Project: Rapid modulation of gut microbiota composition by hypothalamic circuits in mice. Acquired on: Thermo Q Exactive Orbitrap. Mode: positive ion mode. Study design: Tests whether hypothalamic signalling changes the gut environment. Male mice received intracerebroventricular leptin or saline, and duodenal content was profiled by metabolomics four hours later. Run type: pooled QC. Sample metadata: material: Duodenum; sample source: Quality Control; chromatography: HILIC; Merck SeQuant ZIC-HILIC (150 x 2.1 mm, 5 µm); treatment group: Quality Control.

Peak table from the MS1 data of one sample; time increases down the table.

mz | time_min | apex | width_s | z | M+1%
84.081 | 0.21 | 1.2e6 | 13 | - | -
84.057 | 0.21 | 5.0e5 | 20 | - | -
79.990 | 0.21 | 3.7e5 | 20 | - | -
148.993 | 0.21 | 1.9e5 | 39 | - | -
83.057 | 0.21 | 1.5e5 | 20 | - | -
124.087 | 0.21 | 7.0e4 | 46 | - | -
112.087 | 0.21 | 7.0e4 | 13 | - | -
140.082 | 0.21 | 5.2e4 | 20 | - | -
226.165 | 0.21 | 4.9e4 | 46 | - | -
136.087 | 0.21 | 4.9e4 | 26 | - | -
81.025 | 0.21 | 4.9e4 | 22 | - | -
98.071 | 0.21 | 4.7e4 | 46 | - | -
83.054 | 0.21 | 4.1e4 | 26 | - | -
105.042 | 0.27 | 9.8e5 | 16 | - | -
84.044 | 0.27 | 8.5e4 | 33 | - | -
82.053 | 0.27 | 7.1e4 | 23 | - | -
96.057 | 0.27 | 6.1e4 | 29 | - | -
95.063 | 0.27 | 5.1e4 | 51 | - | -
146.980 | 0.32 | 1.3e6 | 20 | - | -
137.046 | 0.37 | 3.2e5 | 49 | - | -
64.016 | 0.43 | 7.8e5 | 33 | - | -
121.974 | 0.43 | 9.5e4 | 39 | - | -
82.048 | 0.48 | 6.7e5 | 26 | - | -
132.102 | 0.59 | 8.7e5 | 26 | - | -
90.055 | 0.59 | 7.0e5 | 20 | - | -
88.076 | 0.59 | 4.4e5 | 16 | - | -
130.159 | 0.65 | 1.7e6 | 20 | - | -
146.980 | 0.65 | 1.4e6 | 20 | - | -
74.096 | 0.65 | 9.9e5 | 23 | - | -
102.091 | 0.65 | 8.5e5 | 20 | - | -
105.042 | 0.65 | 8.2e5 | 16 | - | -
72.081 | 0.65 | 4.8e5 | 42 | - | -
123.055 | 0.65 | 2.2e5 | 36 | - | -
357.355 | 0.65 | 4.6e4 | 66 | - | -
151.061 | 0.70 | 1.2e6 | 20 | - | -
108.068 | 0.70 | 6.0e5 | 26 | - | -
83.040 | 0.70 | 1.5e5 | 26 | - | -
83.081 | 0.70 | 1.1e5 | 20 | - | -
82.053 | 0.70 | 8.0e4 | 16 | - | -
440.337 | 0.70 | 4.0e4 | 46 | - | -
309.242 | 0.86 | 1.1e6 | 10 | - | -
312.289 | 0.86 | 2.4e5 | 23 | - | -
369.351 | 0.92 | 1.2e6 | 13 | 1 | 32
353.268 | 0.92 | 9.3e5 | 10 | - | -
372.310 | 0.92 | 8.0e5 | 13 | - | -
388.305 | 0.92 | 3.7e5 | 17 | - | -
263.237 | 0.92 | 2.8e5 | 13 | - | -
295.226 | 0.92 | 2.4e5 | 10 | - | -
279.232 | 0.92 | 2.1e5 | 17 | - | -
95.085 | 0.92 | 1.2e5 | 17 | - | -
354.336 | 0.92 | 8.4e4 | 85 | - | -
128.107 | 0.92 | 8.1e4 | 46 | - | -
216.160 | 0.92 | 5.8e4 | 26 | - | -
121.065 | 0.97 | 1.7e6 | 20 | - | -
324.289 | 0.97 | 1.2e6 | 23 | - | -
102.091 | 0.97 | 9.3e5 | 122 | - | -
207.159 | 0.97 | 9.2e5 | 30 | - | -
224.186 | 0.97 | 8.7e5 | 27 | - | -
171.149 | 0.97 | 7.6e5 | 17 | - | -
99.080 | 0.97 | 6.7e5 | 10 | - | -
337.237 | 0.97 | 6.2e5 | 14 | - | -
139.112 | 0.97 | 5.5e5 | 10 | - | -
313.237 | 0.97 | 4.3e5 | 14 | - | -
180.102 | 0.97 | 4.1e5 | 17 | - | -
179.064 | 0.97 | 3.9e5 | 17 | - | -
118.065 | 0.97 | 3.6e5 | 13 | - | -
335.221 | 0.97 | 2.4e5 | 17 | - | -
251.185 | 0.97 | 2.3e5 | 20 | - | -
321.242 | 0.97 | 2.2e5 | 13 | - | -
242.175 | 0.97 | 2.0e5 | 17 | - | -
123.080 | 0.97 | 1.9e5 | 30 | - | -
239.164 | 0.97 | 1.8e5 | 17 | - | -
309.206 | 0.97 | 1.7e5 | 17 | - | -
297.242 | 0.97 | 1.6e5 | 13 | - | -
386.253 | 0.97 | 1.5e5 | 17 | - | -
327.253 | 0.97 | 1.5e5 | 20 | - | -
285.217 | 0.97 | 1.5e5 | 30 | - | -
223.169 | 0.97 | 1.3e5 | 10 | - | -
237.148 | 0.97 | 1.3e5 | 17 | - | -
408.310 | 0.97 | 1.1e5 | 23 | - | -
325.201 | 0.97 | 9.6e4 | 17 | - | -
284.186 | 0.97 | 8.2e4 | 30 | - | -
386.217 | 0.97 | 7.1e4 | 27 | - | -
175.132 | 0.97 | 6.3e4 | 30 | - | -
84.081 | 1.03 | 1.4e6 | 20 | - | -
151.061 | 1.03 | 1.3e6 | 23 | - | -
60.045 | 1.03 | 9.1e5 | 14 | - | -
110.020 | 1.03 | 2.3e5 | 14 | - | -
372.249 | 1.03 | 2.0e5 | 10 | - | -
391.284 | 1.03 | 1.7e5 | 20 | - | -
61.040 | 1.03 | 1.6e5 | 17 | - | -
358.233 | 1.03 | 1.4e5 | 13 | - | -
480.278 | 1.03 | 1.2e5 | 27 | - | -
85.067 | 1.03 | 9.2e4 | 20 | - | -
220.133 | 1.03 | 6.1e4 | 13 | - | -
501.307 | 1.09 | 8.8e5 | 17 | - | -
210.149 | 1.09 | 6.3e5 | 20 | 1 | 13
342.238 | 1.09 | 5.2e5 | 10 | - | -
328.223 | 1.09 | 3.7e5 | 10 | - | -
413.275 | 1.09 | 2.7e5 | 10 | - | -
277.154 | 1.09 | 2.5e5 | 13 | - | -
385.244 | 1.09 | 2.3e5 | 13 | - | -
181.133 | 1.09 | 1.9e5 | 13 | - | -
399.260 | 1.09 | 1.8e5 | 13 | - | -
208.133 | 1.09 | 1.4e5 | 27 | - | -
330.202 | 1.09 | 9.1e4 | 17 | - | -
215.139 | 1.14 | 1.6e6 | 10 | - | -
201.123 | 1.14 | 1.3e6 | 13 | - | -
144.102 | 1.14 | 3.7e5 | 17 | - | -
136.112 | 1.14 | 2.0e5 | 13 | - | -
300.191 | 1.14 | 1.3e5 | 17 | - | -
216.196 | 1.14 | 1.0e5 | 23 | - | -
261.144 | 1.14 | 8.3e4 | 23 | - | -
150.078 | 1.14 | 5.0e4 | 23 | - | -
217.118 | 1.20 | 4.8e5 | 13 | - | -
114.091 | 1.20 | 3.8e5 | 23 | - | -
357.276 | 1.20 | 1.3e5 | 23 | - | -
150.091 | 1.20 | 1.0e5 | 10 | - | -
116.071 | 1.25 | 9.9e5 | 122 | - | -
88.039 | 1.25 | 7.3e5 | 23 | - | -
300.180 | 1.25 | 2.3e5 | 13 | - | -
123.085 | 1.25 | 1.7e5 | 17 | - | -
130.061 | 1.25 | 1.2e5 | 17 | - | -
108.081 | 1.25 | 9.0e4 | 13 | - | -
158.118 | 1.25 | 5.9e4 | 20 | - | -
166.123 | 1.25 | 4.9e4 | 16 | - | -
306.279 | 1.25 | 4.5e4 | 17 | - | -
180.102 | 1.31 | 4.3e5 | 13 | - | -
305.186 | 1.31 | 3.5e5 | 10 | - | -
158.096 | 1.31 | 2.6e5 | 13 | - | -
228.159 | 1.31 | 2.5e5 | 23 | - | -
371.242 | 1.31 | 1.9e5 | 16 | - | -
212.164 | 1.31 | 1.9e5 | 13 | - | -
353.232 | 1.31 | 1.7e5 | 16 | - | -
406.279 | 1.31 | 1.4e5 | 13 | - | -
126.091 | 1.31 | 1.3e5 | 46 | - | -
375.274 | 1.31 | 1.3e5 | 16 | - | -
389.253 | 1.31 | 1.3e5 | 13 | - | -
154.086 | 1.31 | 1.2e5 | 33 | - | -
214.144 | 1.31 | 9.0e4 | 30 | - | -
170.063 | 1.31 | 8.1e4 | 20 | - | -
106.065 | 1.31 | 8.1e4 | 30 | - | -
98.071 | 1.31 | 7.5e4 | 16 | - | -
304.174 | 1.31 | 6.8e4 | 16 | - | -
127.087 | 1.31 | 6.7e4 | 20 | - | -
242.138 | 1.36 | 1.3e6 | 13 | - | -
245.095 | 1.36 | 1.1e6 | 10 | - | -
256.154 | 1.36 | 4.7e5 | 23 | - | -
230.138 | 1.36 | 3.4e5 | 13 | - | -
174.112 | 1.36 | 3.3e5 | 16 | - | -
129.066 | 1.36 | 1.7e5 | 20 | - | -
243.134 | 1.36 | 1.7e5 | 16 | - | -
357.263 | 1.36 | 1.7e5 | 13 | - | -
268.154 | 1.36 | 1.7e5 | 26 | - | -
339.253 | 1.36 | 1.6e5 | 16 | - | -
145.133 | 1.36 | 1.3e5 | 122 | - | -
284.149 | 1.36 | 1.2e5 | 23 | - | -
129.102 | 1.36 | 9.6e4 | 23 | - | -
318.191 | 1.36 | 4.5e4 | 13 | - | -
140.107 | 1.42 | 1.8e6 | 19 | - | -
212.149 | 1.42 | 1.7e6 | 16 | - | -
130.159 | 1.42 | 1.7e6 | 145 | - | -
84.081 | 1.42 | 1.3e6 | 105 | - | -
563.265 | 1.42 | 7.2e5 | 23 | - | -
346.179 | 1.42 | 5.7e5 | 13 | - | -
151.096 | 1.42 | 4.1e5 | 33 | - | -
258.170 | 1.42 | 4.0e5 | 19 | - | -
168.123 | 1.42 | 3.6e5 | 33 | - | -
186.112 | 1.42 | 3.3e5 | 16 | - | -
64.016 | 1.42 | 3.0e5 | 46 | - | -
214.107 | 1.42 | 2.6e5 | 20 | - | -
123.091 | 1.42 | 2.5e5 | 23 | - | -
154.050 | 1.42 | 2.4e5 | 16 | - | -
76.039 | 1.42 | 1.3e5 | 164 | - | -
80.037 | 1.42 | 4.0e4 | 115 | - | -
245.149 | 1.47 | 1.9e6 | 16 | - | -
356.254 | 1.47 | 1.4e6 | 16 | - | -
239.148 | 1.47 | 1.3e6 | 13 | - | -
318.148 | 1.47 | 1.2e6 | 10 | - | -
424.305 | 1.47 | 1.2e6 | 13 | 1 | 26
160.097 | 1.47 | 9.4e5 | 16 | - | -
376.189 | 1.47 | 9.3e5 | 10 | - | -
273.180 | 1.47 | 6.5e5 | 10 | - | -
360.194 | 1.47 | 6.3e5 | 13 | - | -
300.201 | 1.47 | 5.2e5 | 13 | - | -
146.081 | 1.47 | 4.3e5 | 10 | - | -
392.218 | 1.47 | 4.0e5 | 13 | - | -
176.038 | 1.47 | 3.6e5 | 13 | - | -
455.323 | 1.47 | 2.9e5 | 13 | - | -
212.128 | 1.47 | 2.5e5 | 16 | - | -
158.081 | 1.47 | 2.4e5 | 20 | - | -
287.196 | 1.47 | 1.8e5 | 29 | - | -
483.352 | 1.47 | 1.4e5 | 13 | - | -
321.172 | 1.47 | 1.3e5 | 16 | - | -
299.139 | 1.47 | 1.2e5 | 23 | - | -
164.038 | 1.47 | 1.2e5 | 16 | - | -
369.351 | 1.47 | 1.1e5 | 26 | - | -
274.165 | 1.47 | 1.1e5 | 26 | - | -
120.081 | 1.47 | 9.3e4 | 59 | - | -
279.137 | 1.53 | 1.8e6 | 13 | - | -
